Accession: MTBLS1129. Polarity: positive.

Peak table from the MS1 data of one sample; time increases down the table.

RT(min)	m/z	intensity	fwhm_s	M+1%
6.02	550.301	6.4e3	3	68
6.02	288.635	6.3e3	3	-
6.02	531.323	5.9e3	2	-
6.02	643.274	5.5e3	4	-
6.02	559.294	5.5e3	3	43
6.03	313.633	1.3e4	4	46
6.03	330.619	6.3e3	4	-
6.03	240.099	6.1e3	4	-
6.04	472.341	1.1e4	3	26
6.05	436.282	3.3e4	5	25
6.06	61.008	7.4e3	114	-
6.07	330.335	8.4e3	3	21
6.07	255.942	1.0e4	3	-
6.07	272.933	7.1e3	9	-
6.09	448.340	2.4e4	3	28
6.09	386.330	6.3e3	3	31
6.09	386.324	6.2e3	3	31
6.09	99.512	5.1e3	34	-
6.10	466.290	8.7e3	3	22
6.11	605.549	6.9e3	49	-
6.12	235.169	1.6e4	3	-
6.12	255.945	9.8e3	11	-
6.12	376.329	5.5e3	3	27
6.13	273.646	1.1e4	2	30
6.13	528.306	7.2e3	3	29
6.13	273.650	1.1e4	4	-
6.14	449.200	1.1e4	4	21
6.14	246.626	2.5e4	3	-
6.14	476.274	1.9e4	3	24
6.14	492.240	1.4e4	4	22
6.15	530.320	6.9e3	4	24
6.15	570.354	1.7e4	3	28
6.15	546.351	5.1e3	3	-
6.16	340.321	2.8e4	3	24
6.16	309.622	3.5e4	4	31
6.16	279.233	3.2e4	5	-
6.16	457.201	1.1e4	3	21
6.16	494.292	8.4e3	3	51
6.16	484.276	7.0e3	3	25
6.16	502.343	5.6e3	3	30
6.17	515.314	3.8e4	2	55
6.17	534.295	3.2e4	3	23
6.17	518.551	2.6e4	3	-
6.17	603.297	2.5e4	3	26
6.17	597.281	2.3e4	3	31
6.17	496.854	2.1e4	2	-
6.17	276.650	2.1e4	4	27
6.17	459.246	1.7e4	2	-
6.17	497.867	8.4e3	2	-
6.17	499.343	6.9e3	3	-
6.17	240.099	2.3e4	4	-
6.17	268.660	1.9e4	4	31
6.17	581.293	1.9e4	3	23
6.17	336.220	1.7e4	4	21
6.17	301.635	1.4e4	3	35
6.17	279.092	1.2e4	14	-
6.17	564.313	1.1e4	3	34
6.17	295.193	8.7e3	3	19
6.17	586.308	6.3e3	3	34
6.17	318.624	5.9e3	3	-
6.18	280.174	1.1e4	3	-
6.18	318.117	5.4e3	3	-
6.21	414.336	9.3e3	3	-
6.21	341.304	5.2e3	13	-
6.21	332.330	6.9e3	3	-
6.22	414.332	8.4e3	3	34
6.22	231.907	5.4e3	6	-
6.22	435.286	1.5e4	15	-
6.22	605.553	6.5e3	4	44
6.23	184.002	9.9e3	3	-
6.23	255.942	8.9e3	5	-
6.23	232.927	5.7e3	2	-
6.24	90.507	1.4e4	53	-
6.24	303.231	1.2e4	4	19
6.24	504.309	1.2e4	3	-
6.24	796.543	1.1e4	3	-
6.24	124.086	3.3e4	75	-
6.24	491.243	7.0e3	13	-
6.24	246.125	6.6e3	11	-
6.24	272.933	6.3e3	6	-
6.25	796.535	1.1e4	4	43
6.25	292.656	1.4e4	3	31
6.25	642.360	8.5e3	7	34
6.26	555.238	7.7e3	3	-
6.26	568.337	3.0e4	2	29
6.26	314.240	2.7e4	1	-
6.26	336.309	2.0e4	3	-
6.26	600.350	2.0e4	3	26
6.26	560.224	6.8e3	3	-
6.26	313.417	5.1e3	1	-
6.27	255.628	2.8e4	3	22
6.27	291.253	2.3e4	2	16
6.27	538.244	1.9e4	2	33
6.27	492.744	1.0e4	2	-
6.27	151.095	7.6e3	2	-
6.27	484.255	7.3e3	1	-
6.27	467.206	6.5e3	3	-
6.27	357.261	3.3e4	3	16
6.27	454.788	2.7e4	2	-
6.27	335.279	2.2e4	3	-
6.27	490.224	1.9e4	3	40
6.27	282.281	1.8e4	3	19
6.27	433.231	1.6e4	3	22
6.27	472.213	1.3e4	3	-
6.27	757.468	1.2e4	4	38
6.27	450.357	8.9e3	2	29
6.27	288.600	8.5e3	3	-
6.27	436.495	6.7e3	2	-
6.27	604.304	5.1e3	2	-
6.28	945.526	2.6e4	3	41
6.28	603.292	2.0e4	3	-
6.28	907.572	9.3e3	2	47
6.28	431.188	7.5e3	5	-
6.28	393.239	6.1e3	5	-
6.28	929.544	5.1e3	2	55
6.28	713.443	3.3e4	3	34
6.28	513.262	2.6e4	3	45
6.28	259.147	1.2e4	4	-
6.28	739.902	1.1e4	2	75
6.28	342.513	5.2e3	3	58
6.29	486.300	3.2e4	3	65
6.29	472.768	1.6e4	3	-
6.29	301.637	1.5e4	3	-
6.29	505.273	1.0e4	2	62
6.29	463.764	1.0e4	3	52
6.29	318.615	8.0e3	2	-
6.29	494.520	7.4e3	2	-
6.29	988.063	6.8e3	2	-
6.29	474.746	6.5e3	2	39
6.29	177.957	2.0e4	5	-
6.29	482.734	1.5e4	3	38
6.29	993.122	1.4e4	3	46
6.29	971.592	1.3e4	3	-
6.29	760.929	7.9e3	3	63
6.29	159.947	7.9e3	4	-
6.29	381.332	7.4e3	4	-
6.29	647.435	6.9e3	4	-
6.29	136.931	6.2e3	5	-
6.29	761.425	5.7e3	2	65
6.29	143.952	5.4e3	3	-
6.30	259.658	3.5e4	4	-
6.30	380.331	2.7e4	3	28
6.30	503.276	1.7e4	3	-
6.30	752.940	1.5e4	3	79
6.30	297.149	1.3e4	4	39
6.30	582.299	9.0e3	2	-
6.30	792.430	8.9e3	3	87
6.30	926.514	8.2e3	3	52
6.30	990.124	7.8e3	2	-
6.30	685.392	7.6e3	3	36
6.30	838.181	7.6e3	2	-
6.30	981.629	7.0e3	2	120
6.31	500.679	3.2e4	3	-
6.31	500.853	2.8e4	3	-
6.31	289.177	2.1e4	5	46
6.31	499.475	1.9e4	2	-
6.31	499.576	1.6e4	3	-
6.31	521.637	1.1e4	3	74
6.31	485.779	9.8e3	2	-
6.31	992.241	8.1e3	2	-
6.31	558.301	7.5e3	4	38
6.31	260.658	7.4e3	4	-
6.31	314.028	7.1e3	4	-
6.31	140.543	6.6e3	5	-
6.31	298.145	6.4e3	4	-
6.31	599.691	6.2e3	2	-
6.31	507.556	6.0e3	2	-
6.31	267.943	3.3e4	4	-
6.31	502.104	3.0e4	3	-
6.31	269.643	2.6e4	2	-
6.31	564.315	2.4e4	5	33
6.31	258.643	1.9e4	2	-
6.31	444.370	1.8e4	3	27
6.31	534.789	1.3e4	4	33
6.31	771.961	1.2e4	2	89
6.31	342.337	1.2e4	4	-
6.31	763.261	1.1e4	2	88
6.31	997.674	9.2e3	4	44
6.31	268.318	9.0e3	4	-
6.31	516.047	8.9e3	3	-
6.31	500.985	7.8e3	2	-
6.31	796.969	7.4e3	3	-
6.31	148.533	7.3e3	5	-
6.31	773.969	7.1e3	2	-
6.31	730.401	7.0e3	3	74
6.31	336.222	6.9e3	4	-
6.31	478.553	5.6e3	3	-
6.32	525.301	2.0e4	3	42
6.32	351.202	1.5e4	4	66
6.32	374.188	1.4e4	5	35
6.32	565.784	1.3e4	4	17
6.32	522.796	1.3e4	4	33
6.32	543.273	8.5e3	4	56
6.32	557.289	8.1e3	4	-
6.32	291.618	7.6e3	4	-
6.32	566.301	7.1e3	5	-
6.32	796.977	7.1e3	3	-
6.32	564.773	5.7e3	4	-
6.32	296.059	5.6e3	3	-
6.32	557.798	1.6e4	5	-
